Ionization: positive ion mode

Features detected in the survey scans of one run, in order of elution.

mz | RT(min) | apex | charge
425.768 | 17.85 | 3.9e1 | -
163.990 | 17.85 | 1.7e1 | -
142.962 | 17.86 | 3.6e1 | -
139.470 | 17.86 | 1.6e1 | -
280.917 | 17.87 | 2.3e1 | -
212.881 | 17.87 | 1.9e1 | -
353.827 | 17.89 | 3.3e1 | -
460.746 | 17.89 | 1.2e1 | -
140.957 | 17.90 | 3.0e1 | -
126.960 | 17.91 | 2.6e1 | -
158.004 | 17.91 | 2.3e1 | -
124.959 | 17.91 | 1.7e1 | -
140.994 | 17.91 | 1.6e1 | -
204.973 | 17.91 | 1.4e1 | -
153.004 | 17.93 | 2.4e1 | -
139.003 | 17.93 | 2.1e1 | -
143.964 | 17.94 | 4.1e1 | -
217.866 | 17.94 | 1.7e1 | -
103.957 | 17.94 | 1.2e1 | -
364.805 | 17.94 | 1.2e1 | -
495.794 | 17.94 | 1.1e1 | -
525.721 | 17.95 | 1.7e1 | -
208.416 | 17.95 | 1.5e1 | -
264.874 | 17.95 | 1.2e1 | -
122.964 | 17.95 | 6.4e0 | -
512.823 | 17.96 | 4.3e1 | -
361.309 | 17.96 | 4.1e0 | -
129.954 | 17.97 | 2.4e1 | -
148.469 | 17.97 | 1.5e1 | -
482.705 | 17.97 | 1.1e1 | -
130.008 | 17.97 | 1.0e1 | -
117.941 | 17.98 | 3.9e1 | -
127.458 | 17.98 | 2.0e1 | -
109.023 | 17.98 | 1.6e1 | -
165.986 | 17.98 | 1.6e1 | -
100.015 | 17.98 | 1.0e1 | -
246.951 | 17.98 | 7.1e0 | -
260.876 | 17.99 | 3.9e1 | -
109.020 | 17.99 | 2.3e1 | -
132.970 | 17.99 | 8.1e0 | -
257.900 | 17.99 | 1.2e1 | -
434.708 | 17.99 | 1.0e1 | -
398.762 | 17.99 | 8.1e0 | -
509.719 | 18.00 | 2.6e1 | -
597.641 | 18.00 | 2.1e1 | -
112.519 | 18.00 | 7.1e0 | -
110.521 | 18.01 | 3.8e1 | -
238.370 | 18.01 | 1.7e1 | -
603.639 | 18.01 | 4.1e0 | -
131.934 | 18.02 | 1.5e1 | -
124.957 | 18.02 | 7.1e0 | -
523.694 | 18.02 | 5.1e0 | -
129.959 | 18.03 | 1.2e1 | -
125.474 | 18.03 | 1.2e1 | -
174.957 | 18.03 | 5.1e0 | -
244.868 | 18.05 | 2.6e1 | -
117.932 | 18.05 | 2.0e1 | -
526.722 | 18.05 | 4.1e0 | -
276.898 | 18.05 | 3.4e1 | -
626.630 | 18.05 | 4.1e0 | -
115.966 | 18.06 | 2.9e1 | -
334.782 | 18.06 | 1.3e1 | -
237.873 | 18.06 | 4.1e0 | -
230.886 | 18.07 | 1.8e1 | -
286.895 | 18.07 | 8.7e0 | -
786.496 | 18.07 | 5.1e0 | -
140.995 | 18.08 | 1.5e1 | -
171.994 | 18.09 | 3.9e1 | -
509.722 | 18.09 | 3.3e1 | -
285.896 | 18.09 | 3.1e1 | -
270.881 | 18.09 | 1.8e1 | -
254.862 | 18.09 | 1.1e1 | -
263.867 | 18.10 | 4.3e1 | -
112.019 | 18.10 | 2.6e1 | -
169.985 | 18.10 | 2.2e1 | -
552.647 | 18.10 | 1.2e1 | -
171.996 | 18.10 | 4.1e1 | -
536.706 | 18.10 | 7.1e0 | -
487.710 | 18.10 | 4.1e0 | -
100.509 | 18.11 | 1.8e1 | -
125.968 | 18.11 | 9.1e0 | -
136.465 | 18.11 | 8.1e0 | -
186.428 | 18.11 | 5.1e0 | -
133.969 | 18.12 | 5.1e0 | -
480.712 | 18.13 | 2.8e1 | -
176.974 | 18.13 | 9.6e0 | -
244.873 | 18.14 | 3.1e1 | -
145.933 | 18.15 | 3.4e1 | -
235.872 | 18.16 | 1.4e1 | -
318.795 | 18.16 | 3.1e1 | -
125.474 | 18.16 | 4.1e0 | -
264.869 | 18.17 | 1.5e1 | -
234.953 | 18.21 | 9.1e0 | -
244.875 | 18.21 | 2.1e1 | -
126.968 | 18.21 | 1.7e1 | -
242.898 | 18.22 | 1.4e1 | -
235.877 | 18.22 | 1.1e1 | -
241.888 | 18.24 | 2.9e1 | -
124.957 | 18.24 | 9.1e0 | -
108.965 | 18.24 | 8.1e0 | -
